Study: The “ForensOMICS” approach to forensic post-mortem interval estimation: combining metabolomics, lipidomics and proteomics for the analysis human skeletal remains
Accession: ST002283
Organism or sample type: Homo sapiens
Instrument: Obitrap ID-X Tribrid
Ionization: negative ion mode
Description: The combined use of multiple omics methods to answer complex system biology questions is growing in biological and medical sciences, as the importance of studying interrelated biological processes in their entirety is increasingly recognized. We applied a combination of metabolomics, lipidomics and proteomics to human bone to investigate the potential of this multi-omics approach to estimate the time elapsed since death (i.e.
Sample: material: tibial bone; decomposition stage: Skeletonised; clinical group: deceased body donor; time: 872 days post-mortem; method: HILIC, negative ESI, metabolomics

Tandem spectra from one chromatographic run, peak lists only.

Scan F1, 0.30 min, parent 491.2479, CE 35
100.9330	999
158.9747	796
115.9201	558
445.3529	99
173.1218	84
435.3643	84
392.9966	75

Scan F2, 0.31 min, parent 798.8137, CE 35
640.0598	999
321.3785	840
357.4418	835
254.9165	828
315.9988	764
305.7436	707
241.8402	665
91.9608	428

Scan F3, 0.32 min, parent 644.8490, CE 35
304.9129	999
174.9553	879
557.9749	670
295.3189	613
508.3248	613
601.4137	566
104.0553	556
127.0749	527

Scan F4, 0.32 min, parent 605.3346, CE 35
158.9746	999
100.9330	784
115.9201	544
398.3399	201
153.9173	183
259.0001	182
112.9852	172
427.4738	167
197.0881	164

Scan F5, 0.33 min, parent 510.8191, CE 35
333.0720	999
102.9562	882
238.9295	615
306.8633	536
374.8465	500
112.9852	454
238.8702	449
260.8809	448
429.6549	433
442.8418	433
182.0723	418
379.0941	415
429.2240	406
408.2378	404
225.0914	403
105.9105	392
455.4084	382
337.0083	378

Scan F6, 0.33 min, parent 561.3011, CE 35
454.3898	999
424.2383	977
473.8958	968
417.4606	959
312.1535	924
112.9849	904
154.1508	899
86.0576	882
141.8430	838
215.1696	817
313.9454	779

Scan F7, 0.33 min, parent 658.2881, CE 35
480.2958	999
612.3922	487
375.2375	118
462.2862	92
100.9331	84
100.9743	64
286.1896	60
538.8820	59
567.4102	58
83.0233	58
239.2868	56
115.8882	56

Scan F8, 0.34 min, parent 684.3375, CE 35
112.9848	999
568.6550	405
310.7333	386
243.9457	367
401.7126	340
323.3352	340
324.0882	319

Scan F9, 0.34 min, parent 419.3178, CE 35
89.0238	999
216.9436	253
284.9292	221
106.9233	204
357.2820	202
201.1185	201
95.9611	198
148.9558	180

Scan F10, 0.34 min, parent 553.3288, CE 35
158.9749	999
100.9331	847
146.0232	734
115.9203	712
163.8665	601
527.7212	580
406.0195	557
370.9757	543
182.1697	539

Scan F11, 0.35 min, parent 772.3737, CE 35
158.9751	999
100.9332	898
281.7997	733
380.2907	704
321.1976	685
205.8530	664
171.1696	592
115.9203	552
121.0482	459
128.9669	424
105.9083	423
114.8750	401

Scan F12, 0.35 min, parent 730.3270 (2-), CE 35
173.4089	999
173.3994	276
158.9748	237
684.4318	170
552.3371	141
462.2831	106
267.1103	102
211.1579	99
463.0999	99
572.0598	97
144.6720	87
129.5394	79
164.3197	78
144.9005	77
125.8013	72

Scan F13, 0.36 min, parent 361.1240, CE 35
61.9879	999
71.0003	71
155.8351	52
80.9815	48

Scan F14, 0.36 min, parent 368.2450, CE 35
324.0922	999
224.0759	707
296.0968	491
268.0658	430
199.0441	424
224.2395	253
143.1857	252
104.0403	224
127.0525	218
81.9861	209

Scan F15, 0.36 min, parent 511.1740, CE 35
102.9562	999
333.0719	744
238.9301	486
238.8692	357
479.4496	280
465.1679	278
108.9548	270
225.8837	261

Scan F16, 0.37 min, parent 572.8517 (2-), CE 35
173.4046	999
147.3115	633
147.3304	300
147.3209	292
147.3388	204
147.3026	194
204.2623	173
147.2938	169
368.8914	169
1120.8407	160
374.3585	153
147.2838	152
174.9556	146
355.7414	145
214.4944	144
282.2900	142
248.2236	128
170.1203	123
124.6572	117
122.1089	113
136.8614	102
120.3605	95
128.7541	92
113.4345	91
114.5814	90
121.8905	81
115.0834	79

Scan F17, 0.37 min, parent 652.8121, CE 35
641.4155	999
312.8741	978
100.8882	779
145.1929	771
205.0968	761
94.8869	704

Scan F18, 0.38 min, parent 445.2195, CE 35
112.9849	999
68.9953	329
104.9534	75
305.8085	68
160.0281	49
201.8279	48
81.1030	46

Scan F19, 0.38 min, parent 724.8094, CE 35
248.9000	999
316.8873	857
112.9855	660
526.2198	605
681.2944	561
673.1467	522
681.2273	498
520.8453	481
245.1883	480
218.1763	438
119.9862	398

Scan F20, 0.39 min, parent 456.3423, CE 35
392.2350	999
410.2459	765
403.7606	248
281.9892	242
248.8444	238
217.8773	226
177.9160	223
125.1534	210

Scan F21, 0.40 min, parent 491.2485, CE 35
100.9330	999
158.9747	884
115.9200	489
445.3518	131
92.0222	83
177.9080	80
118.0614	80
170.1123	78
328.3237	77
233.9039	77
250.2772	75
290.0673	75
112.9201	72
178.7856	68

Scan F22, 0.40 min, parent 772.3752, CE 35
100.9330	999
158.9746	809
594.3804	695
553.8216	655
752.0440	581
462.2829	580
249.1319	510
220.9200	495
343.2552	490
181.1642	465
119.9556	453
117.0215	362
114.9440	360
103.9141	302
100.0679	291

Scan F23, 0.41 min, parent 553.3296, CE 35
158.9750	999
100.9331	844
81.0265	661
244.2559	452
205.8894	445

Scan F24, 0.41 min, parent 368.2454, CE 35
324.0923	999
224.0760	809
296.0973	446
240.7623	235
199.0455	227
80.9086	226
213.9511	212
293.6845	211
202.7732	205

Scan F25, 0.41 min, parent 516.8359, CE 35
312.8742	999
244.8867	926
380.8598	561
481.8334	458
125.0311	375
107.0015	357

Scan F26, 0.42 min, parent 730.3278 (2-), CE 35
173.4101	999
147.3152	767
684.4323	671
173.4006	576
552.3347	448
158.9744	431
147.3061	390
147.3249	381
594.3812	371
521.2587	312
462.2836	279
182.5921	252
249.4106	250
337.7042	228
1267.7650	222
254.1328	218
313.5746	196
131.4062	195
262.8948	194
147.2967	191
147.3331	191
285.9733	177
205.9004	176
146.0691	156

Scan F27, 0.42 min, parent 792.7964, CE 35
248.8982	999
452.8598	994
316.8854	727
766.9783	671
398.3443	575
354.7411	551
159.1997	447
162.1241	430
104.9394	423
121.9353	396
114.0226	376
111.0154	337

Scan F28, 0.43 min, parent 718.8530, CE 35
174.9566	999
242.9433	647
135.8764	339
405.4518	317
133.1173	272

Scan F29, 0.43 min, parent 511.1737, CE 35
102.9563	999
333.0720	953
465.1676	946
238.9314	665
112.9852	591
238.8699	500
306.9179	488
497.3430	374
315.0612	364
404.8914	356
311.9006	330

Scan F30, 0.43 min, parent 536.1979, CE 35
358.0950	999
490.1927	973
377.9475	617
158.9750	592
274.7148	575
458.5126	559
211.9731	538
308.3066	511
144.9433	508
100.9481	488
73.8998	475
124.9740	466
271.7623	464
155.0652	449

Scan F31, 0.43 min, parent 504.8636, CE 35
164.9265	999
380.1512	537
104.9147	523
304.0152	504
158.0533	474
416.4366	472
147.1864	471
220.9417	464

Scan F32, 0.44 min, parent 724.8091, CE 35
452.8625	999
248.9005	796
112.9857	759
384.8752	634
581.8122	496
225.2209	459
189.2307	412
162.1830	391
283.2614	372

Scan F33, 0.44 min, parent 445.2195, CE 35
112.9850	999
68.9952	451
131.1653	77
383.3599	63
74.9027	61
191.0184	61

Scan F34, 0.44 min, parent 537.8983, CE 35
100.0058	999
261.1190	920
78.9984	911
251.9725	845
444.4584	839

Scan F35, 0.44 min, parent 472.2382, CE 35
314.6805	999
393.0330	906
200.9873	899
291.3066	879
324.3709	874
345.3754	839
73.0238	828
279.8296	806
100.1029	795
175.1107	770
439.8359	763

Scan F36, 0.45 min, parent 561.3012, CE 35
112.9851	999
447.0616	765
326.0952	716
545.9138	684
82.9573	653

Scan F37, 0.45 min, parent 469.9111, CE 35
129.9752	999
388.9591	412
436.4969	384
115.1508	364
176.0966	337
255.1586	335
214.9919	334
75.0122	322

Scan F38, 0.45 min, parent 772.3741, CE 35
158.9745	999
680.4646	554
662.4502	525
209.2167	457
349.9051	404
202.9032	395
233.8276	383
100.9329	339
115.9201	324
137.8951	310
141.9243	290
107.8824	274
109.9270	257
97.9761	223
88.0461	172

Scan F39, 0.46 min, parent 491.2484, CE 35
100.9330	999
158.9748	766
115.9201	410
331.2667	130
322.8970	78
222.0560	77
162.2012	67
180.9094	63
92.0325	62

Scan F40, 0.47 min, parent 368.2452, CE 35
324.0914	999
224.0756	476
296.0976	354
199.0449	285
181.0338	232
69.0757	213
140.0317	207
138.1034	185
71.0621	169
67.9752	162
115.1189	159
108.9015	154

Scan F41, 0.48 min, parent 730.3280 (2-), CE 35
173.4092	999
147.3150	692
147.3057	369
552.3347	350
173.4001	283
147.2958	254
684.4302	230
147.3242	227
1447.4237	219
158.9751	207
1107.3179	200
392.7376	198
257.2654	198
147.2874	197
860.8728	189
705.5518	180
727.1749	180
563.0173	179
332.3330	179
309.0806	179
248.0836	177
244.7044	172
274.0783	167
147.3335	155
184.4202	154
282.5226	150
131.2231	141

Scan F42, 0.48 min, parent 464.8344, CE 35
260.8721	999
328.8596	325
396.8466	198
187.9485	140
361.9385	139
176.0927	137

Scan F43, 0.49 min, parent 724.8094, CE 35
316.8873	999
452.8624	853
384.8753	824
248.8994	686
520.8587	653
461.0315	543
277.9192	539
138.0414	537
149.1459	532
95.0564	530

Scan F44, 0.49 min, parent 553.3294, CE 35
158.9747	999
100.9330	751
435.3498	523
344.7502	509
107.9486	438
75.0739	406

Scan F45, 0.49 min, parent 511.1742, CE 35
333.0722	999
102.9563	788
238.9311	610
465.1673	525
260.8818	390
112.9853	339
503.1466	332
70.9145	311
312.2239	282
426.9203	269
116.9297	238

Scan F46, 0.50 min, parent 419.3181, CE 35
89.0239	999
357.2819	428
148.9561	374
281.0728	234
385.0133	228
132.8614	209

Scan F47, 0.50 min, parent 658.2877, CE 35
480.2957	999
612.3924	613
375.2385	181
462.2848	148
115.9200	104
158.9750	91
594.3854	85
193.7932	74
168.1169	72
97.0615	62

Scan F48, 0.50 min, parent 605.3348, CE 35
100.9330	999
158.9749	772
115.9201	506
496.4718	209
94.0670	207
81.0769	206
122.9072	192
171.1822	175
347.3720	174
436.2037	166
110.9628	165

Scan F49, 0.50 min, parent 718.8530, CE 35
174.9561	999
378.9196	489
242.9440	447
554.4109	438
600.4991	414
400.9012	408
368.4117	391
670.0618	373
507.5303	371
243.1545	364
101.9707	358
111.9991	352
110.0403	333

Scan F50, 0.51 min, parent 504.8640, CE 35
164.9267	999
281.8947	580
473.4216	579
81.0257	471

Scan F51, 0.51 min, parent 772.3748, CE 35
163.1888	999
400.1835	900
364.1803	841
473.4313	831
100.9331	822
315.0496	812
212.8024	807
286.0252	758
114.9290	574
93.0212	414
